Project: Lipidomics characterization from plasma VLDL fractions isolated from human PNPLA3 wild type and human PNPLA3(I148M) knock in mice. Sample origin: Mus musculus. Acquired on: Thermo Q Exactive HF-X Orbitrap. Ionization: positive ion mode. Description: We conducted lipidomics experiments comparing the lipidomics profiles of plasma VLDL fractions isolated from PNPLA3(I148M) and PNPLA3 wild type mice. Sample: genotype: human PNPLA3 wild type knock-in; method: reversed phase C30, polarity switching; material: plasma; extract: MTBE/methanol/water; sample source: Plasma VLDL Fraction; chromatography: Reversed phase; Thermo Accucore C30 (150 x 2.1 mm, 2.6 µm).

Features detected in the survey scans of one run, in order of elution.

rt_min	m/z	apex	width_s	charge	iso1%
27.25	201.0083	1.4e5	6	-	-
27.25	286.0247	1.2e5	5	-	-
27.25	699.6040	1.2e5	4	-	-
27.27	482.4056	4.3e5	4	1	28
27.27	526.4319	4.1e5	4	1	30
27.27	570.4580	3.5e5	4	-	-
27.27	352.3210	2.5e5	5	-	-
27.27	614.4844	2.4e5	4	-	-
27.27	282.2790	2.1e5	4	-	-
27.27	658.5105	1.9e5	4	-	-
27.27	305.1571	1.7e5	5	-	-
27.27	298.2741	1.5e5	5	-	-
27.27	354.3368	1.4e5	4	-	-
27.27	681.6509	1.4e5	5	-	-
27.27	415.3033	1.3e5	5	-	-
27.27	443.3344	1.3e5	6	-	-
27.27	400.3214	1.2e5	5	-	-
27.27	702.5369	1.1e5	5	-	-
27.71	261.0659	4.2e5	4	-	-
27.71	201.0083	3.0e5	4	-	-
27.71	256.0868	2.3e5	4	-	-
28.53	261.1307	2.6e5	5	-	-
28.53	415.3033	2.3e5	5	-	-
28.53	487.3611	1.9e5	5	-	-
28.53	305.1571	1.7e5	4	-	-
28.53	349.1836	1.3e5	3	-	-
28.53	531.3871	1.2e5	3	-	-
28.53	385.2928	1.0e5	5	-	-
28.55	352.3210	4.8e5	4	1	24
28.55	701.6196	3.8e5	4	1	50
28.55	282.2791	3.6e5	5	1	19
28.55	443.3345	2.4e5	4	-	-
28.55	371.2770	2.3e5	4	-	-
28.55	298.2740	2.2e5	4	-	-
28.55	336.3259	2.1e5	4	-	-
28.55	354.3368	2.1e5	4	-	-
28.55	496.4209	1.9e5	4	-	-
28.55	681.6508	1.7e5	4	-	-
28.55	540.4474	1.7e5	6	-	-
28.55	266.2228	1.5e5	4	-	-
28.55	452.3950	1.4e5	4	-	-
28.55	476.3070	1.4e5	5	-	-
28.55	429.3190	1.4e5	5	-	-
28.55	370.3316	1.3e5	4	-	-
28.55	338.3416	1.3e5	3	-	-
28.55	399.3084	1.3e5	6	-	-
28.55	400.3219	1.2e5	4	-	-
28.55	473.3452	1.1e5	7	-	-
